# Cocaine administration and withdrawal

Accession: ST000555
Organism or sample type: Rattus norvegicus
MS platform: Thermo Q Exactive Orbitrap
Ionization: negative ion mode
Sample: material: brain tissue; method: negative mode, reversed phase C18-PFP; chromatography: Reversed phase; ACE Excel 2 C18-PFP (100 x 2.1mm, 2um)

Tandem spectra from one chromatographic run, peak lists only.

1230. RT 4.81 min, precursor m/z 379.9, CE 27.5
Product m/z  relative abundance
348.0  999

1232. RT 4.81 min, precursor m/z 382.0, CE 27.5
Product m/z  relative abundance
350.0  999
349.2  391
348.1  33
337.1  21

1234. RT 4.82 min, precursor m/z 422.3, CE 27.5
Product m/z  relative abundance
406.2  25
405.3  24
317.2  147
316.1  999
257.2  35
256.0  243
232.2  137
202.9  53
150.9  29
123.9  202

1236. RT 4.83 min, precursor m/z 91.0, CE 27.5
Product m/z  relative abundance
90.9  999
89.0  36
71.0  65
58.9  47

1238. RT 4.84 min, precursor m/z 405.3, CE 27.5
Product m/z  relative abundance
388.3  75
387.3  342
386.1  104
374.2  113
373.0  43
365.6  45
362.3  999
361.3  51
360.2  155
342.4  78
332.3  235
331.7  99
330.2  36
317.2  33
313.4  33
288.3  325
286.0  126
242.9  95
226.3  124
225.2  713
179.0  35
142.9  76

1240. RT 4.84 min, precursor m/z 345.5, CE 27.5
Product m/z  relative abundance
327.4  37
326.4  176
325.4  360
324.4  142
313.4  44
301.2  25
283.4  95
282.4  535
281.4  999
280.4  508
271.2  55

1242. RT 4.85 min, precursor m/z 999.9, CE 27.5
Product m/z  relative abundance
985.5  999
982.6  43
980.5  213

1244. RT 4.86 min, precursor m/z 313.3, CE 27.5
Product m/z  relative abundance
296.2  90
295.2  469
252.3  167
251.2  999

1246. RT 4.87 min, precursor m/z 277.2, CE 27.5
Product m/z  relative abundance
234.2  111
233.1  999
221.0  72
206.1  44
205.1  487

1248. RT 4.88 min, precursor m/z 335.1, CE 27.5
Product m/z  relative abundance
321.2  20
318.2  44
317.2  281
316.2  64
315.3  127
307.1  50
295.0  241
290.3  124
289.2  565
288.3  182
287.2  999
285.2  66
274.3  21
273.3  34
267.3  28
263.2  24
261.3  73
259.3  21
221.2  56
193.1  39

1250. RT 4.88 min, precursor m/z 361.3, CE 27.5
Product m/z  relative abundance
344.4  84
343.2  420
325.1  33
318.2  61
317.2  214
300.2  207
299.2  999

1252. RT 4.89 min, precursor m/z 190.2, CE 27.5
Product m/z  relative abundance
190.3  999
171.1  1
170.1  1
163.0  1
161.2  1
157.1  1
147.1  1
146.1  1
144.0  1
134.9  1
131.1  1
129.0  1
110.9  1

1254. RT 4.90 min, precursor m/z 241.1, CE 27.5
Product m/z  relative abundance
223.1  794
221.2  47
197.1  66
195.2  50
184.2  20
129.1  999
111.0  69
85.0  28
83.1  38

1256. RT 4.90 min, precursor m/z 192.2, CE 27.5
Product m/z  relative abundance
192.2  999
171.1  29

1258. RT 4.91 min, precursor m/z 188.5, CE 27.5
Product m/z  relative abundance
174.2  125
171.1  37
170.2  69
169.3  999
168.2  76
162.7  82
143.2  53
124.8  47
115.1  38
108.8  70

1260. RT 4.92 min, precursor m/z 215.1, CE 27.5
Product m/z  relative abundance
198.2  97
197.1  999
195.2  47
179.1  55
171.1  44
170.1  30
169.1  369

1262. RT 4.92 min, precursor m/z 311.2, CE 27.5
Product m/z  relative abundance
294.2  124
293.2  999
267.1  39
211.1  44
193.0  28
171.1  71
139.1  37

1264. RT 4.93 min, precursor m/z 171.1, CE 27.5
Product m/z  relative abundance
171.1  999
153.1  10
127.1  13

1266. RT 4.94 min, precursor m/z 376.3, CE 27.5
Product m/z  relative abundance
361.2  281
360.3  295
359.2  386
358.2  999
357.5  351
345.1  91
344.0  181
343.2  723
339.1  74
332.2  120
331.1  105
317.0  88
314.4  145
313.2  130
311.2  108
302.2  87
301.3  533
298.2  105
267.1  103
258.7  72
257.3  108
234.2  138

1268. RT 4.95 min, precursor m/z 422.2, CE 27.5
Product m/z  relative abundance
406.4  21
405.1  25
404.2  24
395.2  20
392.3  24
390.1  56
378.2  42
377.1  80
317.1  152
316.1  999
314.2  31
257.0  26
256.1  257
233.0  25
232.1  261
231.1  29
229.0  44
204.1  25
203.0  174
151.0  36
125.0  22
123.9  410

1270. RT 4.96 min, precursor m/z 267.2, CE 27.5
Product m/z  relative abundance
267.4  37
250.2  87
249.2  761
248.1  64
224.1  133
223.2  492
222.2  87
209.2  43
205.1  85
195.2  93
193.1  46
181.1  280
180.1  142
179.1  999
169.1  112
167.2  88
165.0  36
157.1  351
155.1  37
122.1  44
121.1  42
85.0  44

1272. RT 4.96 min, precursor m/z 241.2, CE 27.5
Product m/z  relative abundance
241.2  55
226.0  32
225.1  106
224.2  79
223.2  435
222.6  45
213.0  32
210.1  46
209.3  45
197.1  130
196.0  41
195.1  53
184.8  231
184.0  206
181.2  39
177.1  102
167.3  30
129.0  190
128.1  101
127.0  999
112.9  256
110.9  94

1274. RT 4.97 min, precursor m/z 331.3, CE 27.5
Product m/z  relative abundance
331.3  48
314.3  236
313.3  999

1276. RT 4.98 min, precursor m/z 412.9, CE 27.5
Product m/z  relative abundance
368.9  999

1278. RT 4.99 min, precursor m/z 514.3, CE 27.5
Product m/z  relative abundance
514.3  999
512.2  10
497.3  60
496.3  85
495.1  12
481.2  12
470.2  11
450.3  18
433.4  12
432.4  15
430.4  17
414.3  14
412.3  27
389.2  17
372.4  17
371.5  37
370.5  18
369.5  21
354.3  12
353.2  75
323.4  10
301.3  9

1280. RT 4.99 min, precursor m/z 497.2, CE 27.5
Product m/z  relative abundance
479.3  79
418.3  274
417.2  999
341.1  32
173.0  110
171.9  290

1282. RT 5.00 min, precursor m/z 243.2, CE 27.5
Product m/z  relative abundance
243.2  67
225.2  225
224.1  160
223.1  172
207.1  151
198.2  94
197.2  999
158.2  22
127.1  154
99.0  72
97.0  51

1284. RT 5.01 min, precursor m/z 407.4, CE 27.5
Product m/z  relative abundance
389.4  59
372.4  36
371.3  102
363.2  32
354.4  40
353.3  153
346.3  227
345.3  999
344.3  205
343.3  684
341.2  26
333.3  20
328.4  27
327.3  120
325.3  63
290.4  23
289.2  133
251.2  58

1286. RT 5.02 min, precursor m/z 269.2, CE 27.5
Product m/z  relative abundance
252.2  75
251.2  999
223.2  49
197.2  78
171.2  61
170.1  22
169.0  450

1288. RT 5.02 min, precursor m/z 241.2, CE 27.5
Product m/z  relative abundance
224.1  156
223.1  999
197.1  176
157.1  278
141.1  80
140.2  25
139.1  47
83.1  133
81.0  21

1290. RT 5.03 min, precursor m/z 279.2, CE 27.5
Product m/z  relative abundance
262.2  91
261.0  999
235.2  34
234.2  90
233.2  929

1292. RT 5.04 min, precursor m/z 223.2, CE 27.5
Product m/z  relative abundance
205.1  68
195.2  51
141.0  999
124.0  89
98.0  25
96.0  151

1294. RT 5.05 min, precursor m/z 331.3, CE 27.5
Product m/z  relative abundance
331.3  45
314.3  253
313.3  999

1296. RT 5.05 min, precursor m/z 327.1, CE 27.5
Product m/z  relative abundance
310.2  44
309.0  427
298.1  32
297.2  126
296.2  203
295.2  999
293.3  24
284.2  42
283.2  56
282.2  37
277.2  32
269.2  40
265.2  711
251.3  90
213.2  29
197.1  21
165.1  46

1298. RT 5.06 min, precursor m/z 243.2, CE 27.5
Product m/z  relative abundance
225.2  124
223.1  74
207.2  77
199.2  24
198.1  97
197.1  999
141.1  143
85.0  34

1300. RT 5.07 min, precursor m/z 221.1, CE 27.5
Product m/z  relative abundance
203.1  79
177.1  999
123.1  43

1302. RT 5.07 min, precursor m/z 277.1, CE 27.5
Product m/z  relative abundance
233.1  999
205.1  358

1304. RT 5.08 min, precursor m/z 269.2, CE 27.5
Product m/z  relative abundance
269.2  28
252.3  91
251.1  999
226.2  49
225.2  419
223.1  43
158.1  23
157.0  444
155.0  86
153.2  41
141.0  340
139.0  94
127.1  61
123.1  20

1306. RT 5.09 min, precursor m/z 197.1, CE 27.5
Product m/z  relative abundance
197.1  999
182.1  10
181.0  39
180.2  9
179.1  327
169.1  9
165.1  78
164.4  33
154.0  23
153.1  99
151.0  7
59.1  12

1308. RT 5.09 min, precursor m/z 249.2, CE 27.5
Product m/z  relative abundance
206.1  87
205.1  999

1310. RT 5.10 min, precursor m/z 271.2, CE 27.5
Product m/z  relative abundance
271.3  33
269.2  38
254.3  174
253.2  999
252.4  202
251.1  26
227.1  45
226.2  233
225.2  836
211.2  64
183.1  20
155.2  56
153.1  30
144.1  71
143.0  78
142.2  39
141.1  22
127.1  61
125.0  25
99.1  25
83.0  30

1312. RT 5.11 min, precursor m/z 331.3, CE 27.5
Product m/z  relative abundance
331.2  41
314.3  186
313.2  999

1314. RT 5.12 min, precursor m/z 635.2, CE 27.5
Product m/z  relative abundance
543.2  144
482.3  40
481.3  225
463.3  116
408.3  105
407.2  999
381.0  51
307.2  95
253.3  34
227.0  28

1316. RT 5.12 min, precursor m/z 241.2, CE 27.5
Product m/z  relative abundance
141.1  999

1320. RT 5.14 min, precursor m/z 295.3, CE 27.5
Product m/z  relative abundance
292.2  28
278.2  100
277.2  999
276.6  54
252.2  35
251.3  170
207.1  30
195.2  272
185.1  30
183.0  61
181.0  68
180.0  27
179.1  291
171.1  367
169.0  21
157.1  23
154.9  29
112.9  39

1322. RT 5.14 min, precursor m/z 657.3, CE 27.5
Product m/z  relative abundance
566.3  100
565.2  521
482.3  223
481.3  999
421.0  22
403.0  69
381.1  31
330.0  24
329.0  471
254.2  28
253.2  118
245.0  337

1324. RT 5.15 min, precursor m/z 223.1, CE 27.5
Product m/z  relative abundance
223.1  306
205.1  999
203.2  26
179.2  36
178.2  27
83.0  22

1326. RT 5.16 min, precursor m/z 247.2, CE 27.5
Product m/z  relative abundance
229.2  32
203.1  999
149.2  98

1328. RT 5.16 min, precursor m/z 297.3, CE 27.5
Product m/z  relative abundance
295.3  42
280.3  163
279.2  999
277.1  23
261.2  25
253.3  36
252.3  27
251.3  134
237.2  69
235.2  24
223.3  25
209.1  38
198.2  43
197.1  323
185.2  91
183.1  54
181.1  25
179.1  63
169.1  149
113.0  22

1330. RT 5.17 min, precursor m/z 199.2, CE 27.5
Product m/z  relative abundance
199.2  999
181.1  5

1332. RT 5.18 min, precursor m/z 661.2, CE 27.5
Product m/z  relative abundance
570.2  24
569.2  116
508.3  49
507.3  262
490.4  24
489.3  114
434.3  192
433.2  999
307.1  71
245.0  64

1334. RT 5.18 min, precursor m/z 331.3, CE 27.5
Product m/z  relative abundance
331.3  52
314.2  210
313.3  999
279.3  61

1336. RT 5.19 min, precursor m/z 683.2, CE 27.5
Product m/z  relative abundance
639.3  27
592.3  130
591.2  505
529.6  28
508.4  249
507.3  999
403.1  75
381.1  29
329.0  436
310.9  32
280.4  41
279.2  132
245.0  307

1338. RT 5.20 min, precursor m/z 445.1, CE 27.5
Product m/z  relative abundance
415.4  33
388.3  999
313.3  75
221.1  171

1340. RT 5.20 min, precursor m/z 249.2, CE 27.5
Product m/z  relative abundance
231.1  198
229.2  28
205.1  999
151.1  54

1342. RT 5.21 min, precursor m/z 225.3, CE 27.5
Product m/z  relative abundance
225.1  999
208.2  7
207.1  38

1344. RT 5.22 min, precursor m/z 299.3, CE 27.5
Product m/z  relative abundance
299.2  81
282.3  181
281.3  999
280.4  122
279.4  25
255.3  27
254.3  159
253.3  636
240.3  39
239.2  136
234.2  42
227.1  29
213.2  35
199.1  34
198.1  26
186.0  49
185.0  292
184.0  420
182.9  319
171.2  35
169.1  68
167.2  36

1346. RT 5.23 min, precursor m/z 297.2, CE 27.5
Product m/z  relative abundance
297.2  147
279.2  41
254.3  41
253.3  258
233.3  49
226.0  27
225.1  24
212.1  30
198.0  64
196.9  39
184.0  125
182.9  999
170.0  49
155.0  78
139.0  64

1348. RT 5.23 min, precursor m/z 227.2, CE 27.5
Product m/z  relative abundance
227.2  999
212.1  20
209.3  69
208.2  874
195.2  19
183.2  18
83.0  46

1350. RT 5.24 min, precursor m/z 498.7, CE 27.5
Product m/z  relative abundance
481.5  322
479.3  415
469.2  202
465.3  103
461.2  106
455.4  240
454.4  309
453.4  272
441.6  115
437.6  115
436.5  91
435.4  84
427.6  254
426.3  162
425.3  999
424.3  146
417.5  116
411.3  86
351.1  179
297.3  91
249.2  539
225.3  127

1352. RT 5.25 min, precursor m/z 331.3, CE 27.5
Product m/z  relative abundance
331.2  48
314.2  240
313.2  999

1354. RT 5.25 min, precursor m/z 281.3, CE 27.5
Product m/z  relative abundance
281.2  999
264.2  138
263.2  711
253.3  37
251.1  47
247.8  51
245.3  18
242.2  29
238.2  18
236.9  119
235.4  15
219.2  15
213.1  14
195.1  25
183.2  14
160.9  16
155.0  44
141.1  18
123.1  21
111.0  33
99.8  16
96.7  19

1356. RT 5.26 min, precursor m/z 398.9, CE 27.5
Product m/z  relative abundance
371.2  671
355.2  999
343.2  129
327.3  285
298.2  44
284.9  200
283.3  27
257.2  128
